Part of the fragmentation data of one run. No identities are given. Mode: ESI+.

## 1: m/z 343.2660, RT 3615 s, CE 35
{307.2847, 5} {325.2709, 100}

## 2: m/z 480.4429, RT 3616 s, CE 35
{165.1043, 19} {180.7776, 18} {213.1299, 18} {237.2367, 29} {251.2950, 25} {264.9543, 23} {281.1591, 21} {298.1043, 25} {309.0982, 23} {370.1591, 42} {392.1336, 62} {393.3717, 30} {408.3236, 23} {420.3871, 43} {423.1378, 29} {455.9289, 17} {462.4978, 88} {463.1492, 100}

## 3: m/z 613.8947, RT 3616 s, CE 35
{223.0324, 30} {311.1827, 100} {338.1853, 31} {353.2786, 44} {367.3257, 48} {369.0828, 31} {402.9969, 94} {427.2010, 83} {428.2958, 61} {441.2209, 35} {483.4266, 46} {509.3463, 44} {526.5114, 29} {556.1652, 62} {570.5542, 55} {576.5339, 46} {594.9769, 86} {596.3033, 39}

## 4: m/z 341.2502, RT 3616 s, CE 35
{135.1175, 2} {160.9965, 2} {209.0367, 6} {253.2391, 2} {295.0998, 3} {305.3232, 2} {323.1870, 100}

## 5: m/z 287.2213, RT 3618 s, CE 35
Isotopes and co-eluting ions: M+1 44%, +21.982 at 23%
{111.0702, 5} {136.9750, 7} {163.0913, 9} {175.0275, 46} {176.9853, 6} {183.0297, 5} {186.9573, 12} {222.9727, 9} {224.8687, 31} {231.1550, 6} {241.2758, 6} {243.1464, 5} {245.8293, 31} {251.1953, 11} {251.8777, 7} {255.2703, 21} {269.1361, 100} {272.8778, 10}

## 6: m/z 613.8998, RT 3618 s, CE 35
{205.2182, 35} {231.8370, 24} {254.9184, 8} {306.9823, 21} {339.0829, 14} {367.2517, 16} {465.3701, 14} {495.3950, 21} {499.7009, 27} {509.3093, 17} {525.0541, 14} {545.4572, 12} {555.4732, 9} {567.5283, 12} {569.3252, 19} {577.1810, 12} {595.4319, 100} {596.6006, 45}

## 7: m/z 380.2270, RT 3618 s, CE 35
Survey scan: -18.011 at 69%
{122.0484, 6} {199.1566, 5} {238.9841, 5} {249.7724, 5} {251.0132, 14} {264.1162, 5} {266.0409, 5} {282.2796, 15} {292.3171, 24} {307.2829, 8} {313.0517, 9} {319.2283, 7} {335.1170, 14} {336.4068, 22} {337.1701, 5} {338.2110, 6} {362.1674, 100} {363.3413, 12}

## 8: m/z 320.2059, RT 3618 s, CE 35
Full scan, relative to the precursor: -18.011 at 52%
{96.9452, 7} {98.9847, 9} {113.0476, 30} {125.1319, 8} {138.9645, 13} {143.0332, 15} {144.9644, 7} {169.0151, 14} {185.1807, 11} {195.1243, 50} {235.0976, 8} {267.1202, 10} {270.9431, 11} {278.8141, 21} {284.8384, 52} {288.6904, 19} {302.1748, 100} {303.1040, 97}

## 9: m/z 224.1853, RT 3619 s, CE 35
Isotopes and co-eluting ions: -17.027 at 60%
{178.0620, 3} {182.9258, 94} {200.8322, 7} {206.9787, 100} {208.0856, 35} {210.0085, 2}

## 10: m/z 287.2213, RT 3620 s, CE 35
{97.0246, 6} {124.9279, 6} {174.9014, 31} {193.1118, 7} {197.0875, 4} {199.2411, 6} {208.9784, 2} {212.9639, 14} {223.1542, 6} {225.0587, 11} {240.9960, 6} {245.9087, 3} {255.0251, 25} {256.2012, 2} {259.2738, 2} {266.2721, 3} {269.2309, 100} {270.2370, 16}

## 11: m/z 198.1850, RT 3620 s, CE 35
{68.9350, 58} {78.9727, 23} {81.0060, 52} {83.0039, 82} {85.9037, 21} {92.8838, 51} {95.0136, 42} {97.0435, 100} {99.9305, 39} {107.0070, 55} {111.0432, 44} {114.0195, 31} {121.0473, 54} {125.0575, 21} {128.1056, 26} {135.1040, 19} {163.1179, 18} {180.1189, 32}

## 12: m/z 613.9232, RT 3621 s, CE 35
{297.7289, 32} {310.0835, 36} {323.1492, 42} {352.3709, 38} {363.9407, 37} {383.4026, 57} {397.1027, 31} {413.1584, 76} {421.0467, 65} {479.0472, 30} {481.2775, 100} {525.5314, 39} {553.1353, 41} {554.3342, 56} {556.5073, 39} {567.8793, 49} {596.0314, 84} {597.3301, 57}

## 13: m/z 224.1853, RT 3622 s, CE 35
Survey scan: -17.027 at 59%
{178.0099, 3} {179.9946, 2} {182.9354, 96} {200.8179, 5} {206.0093, 7} {207.0469, 100} {208.0907, 30}

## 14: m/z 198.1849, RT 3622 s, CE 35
{66.9591, 15} {68.9409, 47} {71.9807, 15} {78.9392, 21} {80.9154, 51} {83.0404, 79} {92.9419, 40} {94.9955, 51} {96.9003, 100} {100.0684, 33} {107.0219, 49} {111.0200, 39} {114.0134, 25} {121.0338, 61} {125.0174, 19} {128.1266, 28} {163.2084, 19} {180.0403, 19}

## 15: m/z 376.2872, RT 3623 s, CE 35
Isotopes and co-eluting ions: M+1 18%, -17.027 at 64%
{123.0140, 22} {153.0854, 29} {185.1594, 12} {245.2181, 13} {285.0440, 14} {293.9708, 15} {313.1892, 30} {315.2816, 15} {320.1054, 15} {322.1432, 13} {326.0189, 27} {327.2234, 29} {330.8479, 23} {334.6900, 33} {341.3138, 42} {345.2244, 20} {359.2914, 100} {367.3978, 12}

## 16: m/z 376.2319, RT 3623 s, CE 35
{112.9582, 13} {153.0973, 14} {176.1206, 8} {179.1401, 34} {213.0775, 15} {223.0944, 12} {264.1159, 10} {277.2657, 8} {298.9218, 11} {313.1841, 11} {317.0252, 16} {327.1275, 10} {334.8769, 29} {340.0611, 30} {340.9444, 67} {346.7943, 11} {358.0651, 75} {359.0380, 100}

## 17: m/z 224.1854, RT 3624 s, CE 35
{177.7851, 3} {182.9293, 100} {200.8923, 6} {207.0469, 96} {208.0183, 32} {209.8529, 3}

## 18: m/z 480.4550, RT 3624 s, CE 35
{179.1373, 32} {181.1073, 58} {221.9245, 39} {237.2797, 49} {280.0403, 24} {287.9432, 47} {295.3027, 53} {320.9373, 34} {345.3226, 29} {381.3272, 72} {391.7873, 34} {423.3381, 53} {437.1940, 26} {445.1314, 100} {450.2495, 71} {461.0289, 91} {462.2038, 89} {463.4570, 70}

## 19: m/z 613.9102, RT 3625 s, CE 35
{195.0117, 53} {275.2560, 56} {282.7085, 42} {309.2213, 94} {325.3267, 59} {340.0733, 72} {383.4609, 57} {399.2233, 97} {407.1871, 36} {427.3644, 50} {440.5336, 40} {486.0409, 69} {507.4148, 68} {554.3482, 50} {561.2845, 75} {594.7957, 54} {595.4349, 100} {596.5213, 69}

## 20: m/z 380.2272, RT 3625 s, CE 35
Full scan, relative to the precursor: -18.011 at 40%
{123.0858, 2} {150.9835, 5} {201.0019, 2} {207.9464, 3} {269.7701, 6} {291.1931, 3} {296.1870, 3} {297.1958, 5} {298.9778, 5} {304.3172, 9} {322.2975, 3} {335.3635, 5} {362.2794, 100} {363.1887, 7} {377.0642, 4}

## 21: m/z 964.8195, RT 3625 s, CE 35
{950.5645, 100}

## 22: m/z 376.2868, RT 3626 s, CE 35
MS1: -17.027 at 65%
{119.1201, 5} {139.1644, 4} {169.0174, 10} {224.7799, 5} {241.1380, 7} {263.2260, 4} {296.2973, 5} {313.1408, 13} {318.1287, 5} {319.1313, 4} {326.6862, 14} {330.2380, 12} {331.3616, 13} {334.9413, 10} {340.8253, 41} {345.0273, 4} {358.2658, 53} {359.0435, 100}

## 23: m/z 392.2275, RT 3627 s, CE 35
{123.1231, 7} {148.9240, 100} {150.0542, 50} {167.0078, 18} {168.0971, 9} {211.0573, 5} {279.1298, 11} {279.8999, 17} {307.1144, 5} {329.4008, 6} {335.2576, 3} {342.9676, 6} {356.6749, 6} {360.7982, 7} {364.0605, 3} {373.1605, 4} {374.2737, 30} {375.0652, 16}

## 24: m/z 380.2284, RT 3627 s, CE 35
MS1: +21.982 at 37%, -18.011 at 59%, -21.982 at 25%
{115.1471, 6} {193.1608, 4} {210.1803, 4} {255.0949, 3} {265.2542, 3} {282.1259, 6} {284.1562, 9} {302.3040, 13} {303.3440, 5} {319.1976, 8} {321.1947, 11} {322.0378, 9} {334.1075, 4} {339.2183, 4} {349.1267, 7} {352.3742, 5} {362.2422, 100} {363.2989, 9}

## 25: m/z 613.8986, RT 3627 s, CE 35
{203.1587, 35} {251.0815, 31} {333.3417, 52} {347.0410, 32} {353.2103, 43} {369.2504, 90} {413.2137, 63} {441.3622, 42} {449.3367, 30} {454.0273, 27} {455.1666, 60} {495.5372, 100} {515.4556, 70} {535.3984, 44} {553.4886, 37} {569.3168, 75} {595.5154, 33} {596.3662, 30}

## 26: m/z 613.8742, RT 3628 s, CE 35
{180.8308, 36} {209.0615, 49} {223.9715, 19} {240.0361, 23} {281.9968, 18} {295.1206, 68} {382.9663, 29} {405.1098, 40} {410.8763, 21} {483.2534, 49} {517.8123, 39} {525.1280, 23} {526.3028, 32} {528.8704, 19} {553.4471, 55} {556.5975, 30} {577.4477, 18} {596.0378, 100}

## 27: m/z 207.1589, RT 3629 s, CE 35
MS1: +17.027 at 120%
{88.9973, 23} {100.9688, 2} {118.9291, 2} {133.0351, 49} {145.0827, 33} {149.0196, 3} {151.0812, 100} {164.9168, 2} {166.0781, 2} {179.0429, 4} {189.1006, 11} {190.9556, 3}

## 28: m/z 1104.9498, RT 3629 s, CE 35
{775.6560, 83} {1086.3141, 100} {1087.1201, 66}

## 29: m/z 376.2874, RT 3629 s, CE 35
{123.0374, 9} {143.1100, 7} {155.0600, 9} {169.0585, 9} {198.0396, 10} {204.1644, 9} {277.2961, 11} {305.2202, 9} {330.2692, 16} {331.3617, 9} {333.2428, 11} {334.8871, 29} {340.0332, 11} {341.0558, 74} {352.7242, 11} {358.1709, 72} {358.9947, 100} {367.2083, 14}

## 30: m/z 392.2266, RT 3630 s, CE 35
{149.0036, 100} {149.9867, 49} {166.8968, 17} {167.8065, 13} {230.8262, 6} {239.1647, 4} {260.9630, 4} {261.8692, 8} {279.0159, 21} {280.0717, 27} {285.0287, 5} {291.1407, 7} {328.9701, 4} {356.6560, 8} {361.2749, 3} {374.4514, 42} {375.2166, 3} {382.8506, 4}

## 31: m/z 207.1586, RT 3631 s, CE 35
{88.9326, 20} {119.0085, 2} {133.0596, 50} {144.9240, 28} {149.0323, 4} {151.0979, 100} {179.0223, 2} {189.0354, 9} {190.9552, 6}

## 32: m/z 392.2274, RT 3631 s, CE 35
{123.0706, 5} {148.9304, 100} {149.9709, 65} {159.1636, 4} {166.9520, 19} {167.9281, 10} {170.8787, 4} {197.0416, 6} {261.2483, 4} {264.2694, 3} {279.0275, 14} {280.0481, 19} {332.1281, 3} {335.3989, 5} {342.3842, 4} {343.4125, 5} {374.1534, 31} {375.0838, 16}

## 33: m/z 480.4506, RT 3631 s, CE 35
{138.8231, 14} {262.7746, 17} {326.2155, 19} {383.9200, 17} {401.1288, 16} {413.7907, 17} {420.0373, 12} {422.1615, 15} {423.1403, 16} {427.3449, 16} {434.1468, 14} {435.2888, 24} {438.8942, 21} {444.2151, 25} {445.1617, 15} {449.3400, 12} {462.4627, 100} {463.1791, 42}

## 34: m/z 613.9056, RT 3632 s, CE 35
{195.1081, 24} {209.1040, 29} {295.0941, 34} {318.8914, 34} {397.2480, 22} {397.9033, 33} {409.4903, 94} {411.1146, 19} {423.4912, 22} {447.6910, 86} {454.2823, 32} {496.9832, 22} {523.3316, 18} {539.0500, 29} {554.1773, 22} {567.6173, 37} {595.4062, 70} {596.4249, 100}

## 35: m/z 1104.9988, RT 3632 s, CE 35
{1063.1479, 100}

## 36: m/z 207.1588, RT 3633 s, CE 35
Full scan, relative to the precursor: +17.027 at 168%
{89.0047, 25} {100.9922, 3} {106.9616, 2} {119.0626, 3} {133.0154, 53} {144.9210, 40} {151.0422, 100} {160.8893, 3} {179.0965, 4} {189.0780, 11} {190.9701, 5}

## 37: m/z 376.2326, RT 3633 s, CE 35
{122.9766, 6} {162.8030, 6} {167.0959, 9} {172.9673, 8} {179.1631, 4} {185.1298, 7} {242.0878, 8} {258.0711, 8} {267.3065, 6} {320.2134, 4} {329.9554, 4} {331.3792, 14} {334.2581, 13} {337.3846, 4} {341.0863, 23} {344.4052, 7} {358.4189, 100} {359.1779, 22}

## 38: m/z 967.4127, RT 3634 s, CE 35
{621.0829, 53} {854.5787, 100} {923.5740, 40} {940.0541, 47} {949.4644, 53}

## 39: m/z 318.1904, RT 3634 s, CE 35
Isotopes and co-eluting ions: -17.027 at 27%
{96.9716, 6} {140.9971, 4} {156.9699, 11} {165.1661, 5} {167.1190, 5} {181.1947, 5} {183.0726, 4} {185.0311, 6} {211.2216, 4} {215.0245, 5} {223.2665, 5} {243.0664, 4} {254.0406, 5} {258.7834, 4} {269.1256, 6} {282.9663, 18} {287.1954, 5} {301.0708, 100}

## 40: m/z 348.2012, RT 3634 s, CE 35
{112.9597, 10} {122.9253, 11} {139.1085, 12} {157.1033, 9} {165.0700, 10} {225.1592, 21} {269.1302, 13} {271.1151, 22} {280.8478, 10} {284.9727, 27} {297.2347, 10} {299.2592, 19} {312.7572, 64} {317.1295, 16} {327.8590, 16} {329.2030, 16} {330.2844, 100} {331.1653, 75}

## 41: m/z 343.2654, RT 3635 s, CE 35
{255.1490, 2} {307.2777, 4} {324.6642, 6} {325.3316, 100}

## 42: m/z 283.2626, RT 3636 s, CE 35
{94.9782, 21} {97.0064, 8} {107.0701, 7} {109.0121, 21} {121.0788, 16} {123.1493, 9} {135.1053, 19} {137.0695, 8} {149.0239, 13} {151.1276, 7} {176.8965, 8} {209.0696, 7} {213.1009, 11} {225.0177, 8} {227.1273, 8} {241.9482, 8} {247.2173, 62} {265.2282, 100}

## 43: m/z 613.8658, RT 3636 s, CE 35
{226.1537, 23} {237.3009, 25} {244.8850, 48} {265.1948, 33} {281.2495, 23} {427.0546, 22} {428.3245, 28} {442.9870, 56} {471.4814, 35} {488.0022, 31} {531.0994, 23} {542.5217, 21} {563.3667, 36} {566.9361, 32} {583.9112, 57} {595.3016, 71} {596.2204, 85} {597.7635, 100}

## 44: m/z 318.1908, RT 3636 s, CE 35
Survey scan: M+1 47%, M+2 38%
{97.0350, 8} {98.8881, 5} {112.9311, 8} {123.0425, 6} {145.1320, 4} {155.0477, 6} {161.0493, 5} {194.9916, 6} {229.0661, 5} {240.8801, 11} {251.0064, 4} {255.0143, 4} {262.1100, 5} {265.1547, 5} {281.7934, 8} {282.9618, 27} {300.2571, 54} {301.0773, 100}

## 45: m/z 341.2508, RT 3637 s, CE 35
{121.0919, 3} {135.1070, 3} {161.0370, 2} {175.0616, 3} {183.0412, 3} {188.9471, 3} {209.0892, 2} {211.1118, 3} {247.2064, 4} {267.0630, 2} {281.1391, 3} {283.1577, 4} {299.1704, 3} {305.2078, 2} {323.2301, 100}

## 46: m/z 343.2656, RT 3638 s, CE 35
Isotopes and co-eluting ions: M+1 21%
{240.2211, 4} {325.1968, 100} {326.0803, 3}

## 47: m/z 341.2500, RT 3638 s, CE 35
{135.0956, 3} {149.1901, 2} {197.1077, 2} {209.1050, 3} {247.2935, 4} {283.0229, 2} {305.1441, 6} {323.2187, 100}

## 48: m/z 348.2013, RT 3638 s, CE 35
{108.9863, 10} {120.9677, 8} {122.8505, 12} {125.0314, 10} {169.1514, 15} {202.9902, 5} {216.9270, 9} {218.2007, 5} {223.2358, 6} {231.9285, 6} {275.8541, 6} {303.8710, 8} {307.0814, 17} {313.1850, 29} {329.2471, 20} {330.2820, 100} {331.0422, 64} {339.3727, 9}

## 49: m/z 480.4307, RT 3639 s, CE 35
{214.9736, 23} {251.2233, 23} {281.9643, 13} {307.2012, 12} {328.7710, 14} {338.0822, 16} {352.1635, 18} {392.7676, 19} {393.4201, 20} {420.2257, 25} {420.9126, 19} {422.2480, 30} {436.3941, 15} {444.4668, 12} {445.2569, 13} {462.0948, 79} {463.1566, 100} {471.6993, 28}

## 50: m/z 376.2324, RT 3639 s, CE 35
{123.0543, 41} {169.0019, 56} {226.9791, 32} {278.2435, 26} {280.7705, 29} {301.0962, 34} {313.3292, 58} {315.2326, 56} {319.7662, 26} {323.4013, 49} {325.2917, 32} {327.2127, 100} {331.3907, 30} {334.9366, 41} {341.1536, 98} {357.1884, 28} {359.3109, 31} {367.2876, 92}

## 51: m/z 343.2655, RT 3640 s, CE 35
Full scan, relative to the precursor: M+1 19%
{240.2437, 3} {307.2382, 6} {325.2009, 100}

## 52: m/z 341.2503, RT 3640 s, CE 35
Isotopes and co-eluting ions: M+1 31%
{109.0749, 2} {121.0120, 4} {135.0284, 2} {201.1969, 2} {209.0157, 6} {247.2082, 5} {267.1691, 2} {283.1775, 3} {295.1810, 3} {305.2271, 5} {323.2827, 100}

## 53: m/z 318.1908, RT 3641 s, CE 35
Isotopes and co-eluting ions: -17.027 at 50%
{97.0232, 7} {137.0916, 4} {154.9706, 11} {156.9166, 19} {165.2021, 4} {169.0727, 9} {229.2806, 4} {241.1107, 7} {242.9905, 4} {247.1177, 6} {254.8763, 6} {262.2850, 5} {272.8990, 8} {276.7464, 9} {283.0000, 24} {287.1539, 4} {300.0669, 38} {300.8867, 100}

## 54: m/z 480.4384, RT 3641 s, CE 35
{157.0120, 8} {191.1774, 10} {255.1723, 8} {256.0273, 12} {265.0086, 6} {284.1161, 8} {291.2565, 7} {336.3754, 6} {349.9229, 8} {366.2561, 9} {381.0769, 7} {388.2195, 8} {392.9822, 11} {400.2846, 8} {422.3231, 6} {445.0570, 22} {448.2998, 7} {462.8881, 100}

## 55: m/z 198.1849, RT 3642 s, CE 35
{66.9655, 19} {68.9353, 42} {72.0180, 16} {78.9944, 26} {80.9793, 43} {82.9091, 92} {86.0498, 16} {92.9925, 37} {94.9107, 42} {96.9749, 100} {100.0462, 35} {107.0845, 38} {111.0799, 30} {114.0315, 21} {120.9723, 42} {125.0630, 22} {128.0781, 21} {180.1095, 32}

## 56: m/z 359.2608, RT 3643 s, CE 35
{152.9886, 6} {209.2639, 4} {242.9035, 3} {255.0839, 4} {261.2461, 2} {269.3150, 3} {276.1052, 3} {283.2235, 2} {285.2420, 5} {301.0222, 2} {309.0201, 2} {313.0105, 8} {318.0122, 3} {323.2897, 13} {328.1942, 3} {341.1702, 100} {342.0899, 4}

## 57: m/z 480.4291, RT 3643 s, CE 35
{209.0272, 20} {211.0855, 24} {275.9127, 23} {307.1835, 26} {325.2065, 32} {349.3713, 22} {383.6571, 24} {405.0854, 21} {406.0191, 18} {421.4010, 36} {423.2458, 65} {434.8378, 40} {439.0236, 30} {444.3172, 30} {445.0638, 28} {461.8777, 100} {462.5011, 93} {463.6952, 65}

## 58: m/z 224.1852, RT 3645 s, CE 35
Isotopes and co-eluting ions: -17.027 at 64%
{182.9610, 91} {200.7631, 4} {206.1783, 5} {207.0580, 100} {208.0850, 32} {209.8884, 4}

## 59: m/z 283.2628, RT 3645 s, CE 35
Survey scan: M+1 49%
{95.0075, 14} {97.1118, 5} {107.0156, 8} {109.0589, 18} {121.0006, 9} {123.1072, 14} {135.0648, 10} {149.0097, 13} {151.0994, 5} {155.0097, 5} {169.0112, 5} {177.1618, 8} {223.0826, 5} {247.1292, 40} {265.1856, 100} {266.1409, 4} {267.1135, 10} {268.1906, 4}

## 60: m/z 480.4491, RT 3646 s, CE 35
{223.2169, 14} {258.1931, 14} {263.1207, 10} {277.1333, 12} {283.3257, 27} {294.2126, 15} {297.0257, 14} {332.9839, 14} {336.1189, 11} {339.9717, 14} {367.2477, 20} {382.2035, 34} {406.6890, 12} {421.3183, 21} {423.2401, 18} {435.2069, 17} {462.3377, 96} {463.0965, 100}

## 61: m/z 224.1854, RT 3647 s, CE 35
{178.0699, 4} {182.8609, 100} {196.1767, 4} {200.7755, 4} {207.0960, 93} {207.9882, 42} {210.0478, 2}

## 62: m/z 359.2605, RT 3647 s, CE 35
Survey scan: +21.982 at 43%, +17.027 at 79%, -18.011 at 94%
{171.0378, 2} {202.0848, 3} {208.9845, 4} {213.2073, 4} {227.0050, 3} {271.1960, 5} {275.0076, 3} {285.2180, 13} {299.0847, 3} {300.2000, 2} {301.0529, 4} {313.3633, 6} {323.1523, 30} {324.2830, 4} {326.8426, 4} {341.2142, 100} {341.9354, 12} {343.0707, 4}

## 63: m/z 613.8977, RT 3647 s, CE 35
{319.1400, 52} {332.8206, 55} {370.1204, 59} {383.1395, 85} {384.4458, 45} {409.3607, 47} {421.1719, 80} {427.2747, 30} {455.2438, 28} {481.1019, 100} {493.8976, 38} {545.7227, 28} {552.1058, 32} {553.0528, 57} {568.0776, 36} {577.9751, 77} {596.6027, 38} {597.3589, 59}

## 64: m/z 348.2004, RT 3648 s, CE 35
{111.0846, 10} {112.9624, 6} {121.0265, 6} {125.0076, 6} {141.0378, 6} {153.1591, 8} {193.2468, 18} {234.9890, 6} {265.1571, 12} {274.2303, 17} {285.1229, 27} {298.9774, 20} {302.1385, 11} {307.1135, 26} {312.9993, 77} {324.7390, 6} {330.3685, 100} {331.2069, 88}

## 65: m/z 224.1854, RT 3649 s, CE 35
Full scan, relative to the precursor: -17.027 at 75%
{182.9292, 99} {200.7676, 5} {206.9690, 100} {208.0192, 30}

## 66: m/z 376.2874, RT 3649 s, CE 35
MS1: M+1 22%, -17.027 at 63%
{123.0457, 22} {152.8766, 19} {194.9718, 11} {211.1681, 11} {221.1087, 14} {268.8261, 11} {272.2797, 22} {291.2659, 21} {292.9736, 15} {307.2084, 15} {313.1281, 14} {316.7589, 15} {326.9651, 30} {341.1014, 66} {356.0651, 11} {357.2958, 12} {358.2075, 63} {359.1619, 100}

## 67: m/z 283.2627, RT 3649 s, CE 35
{94.9598, 21} {97.0051, 6} {108.9764, 19} {123.0304, 10} {135.0810, 16} {141.0786, 4} {149.1234, 14} {151.0010, 5} {163.2076, 8} {169.0566, 10} {177.0360, 7} {205.2382, 4} {225.0779, 4} {227.1504, 5} {241.2509, 5} {247.1582, 36} {265.2025, 100} {267.0406, 5}

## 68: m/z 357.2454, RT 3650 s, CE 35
{212.0790, 3} {269.0757, 3} {283.1519, 2} {321.2892, 8} {339.2718, 100} {340.9878, 3}

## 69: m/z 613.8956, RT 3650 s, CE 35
{213.9952, 31} {311.3524, 27} {328.3630, 22} {339.3090, 28} {447.1938, 27} {467.2318, 35} {468.3334, 20} {481.8055, 55} {495.3586, 20} {550.8089, 21} {555.3781, 26} {560.4905, 27} {567.6903, 27} {578.4694, 20} {585.7484, 25} {591.0605, 100} {595.3254, 31} {596.2528, 97}

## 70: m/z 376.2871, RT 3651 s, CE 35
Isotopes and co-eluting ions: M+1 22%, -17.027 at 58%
{169.0625, 6} {178.0814, 5} {201.0152, 8} {229.0805, 5} {241.2075, 9} {272.8872, 5} {291.9113, 7} {293.2621, 7} {313.3673, 6} {314.2836, 5} {317.0573, 7} {334.7281, 32} {341.0253, 26} {344.9185, 18} {356.1924, 11} {358.2578, 100} {359.1186, 51} {372.3900, 6}

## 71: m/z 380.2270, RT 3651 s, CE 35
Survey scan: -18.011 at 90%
{133.1236, 7} {136.0692, 4} {138.8622, 6} {142.8684, 5} {143.9911, 4} {210.8375, 12} {212.0485, 5} {232.9684, 11} {238.2534, 9} {249.2298, 6} {267.2425, 9} {283.1779, 6} {330.9918, 11} {335.1590, 7} {344.1666, 11} {362.1076, 100} {363.0674, 17} {365.3434, 8}

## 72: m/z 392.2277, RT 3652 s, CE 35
{121.0048, 3} {131.1104, 4} {133.1546, 3} {148.9778, 100} {149.9631, 69} {167.0186, 24} {167.9387, 18} {226.9416, 5} {280.0940, 35} {325.2589, 12} {343.2361, 14} {346.0643, 3} {347.3528, 4} {356.9988, 12} {364.1149, 5} {365.4002, 3} {374.1928, 40} {375.0265, 9}

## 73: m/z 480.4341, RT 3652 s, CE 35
{195.1391, 16} {293.1935, 38} {351.2348, 23} {356.0157, 16} {384.3477, 17} {393.2698, 39} {418.7032, 23} {419.7856, 20} {422.2976, 17} {423.2008, 33} {433.2826, 19} {437.1121, 28} {438.8895, 17} {439.7966, 39} {444.3938, 49} {445.0094, 19} {462.2990, 100} {462.9265, 26}

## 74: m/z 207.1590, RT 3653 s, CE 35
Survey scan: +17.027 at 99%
{88.9538, 20} {133.0265, 50} {145.0236, 31} {148.9904, 2} {151.0930, 100} {161.0393, 2} {179.0862, 2} {188.9993, 7} {190.9878, 5}

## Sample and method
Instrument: LTQ-FT (Thermo Fisher Scientific)
Run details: blank or medium control
Dataset: LC-MS analysis of parsley
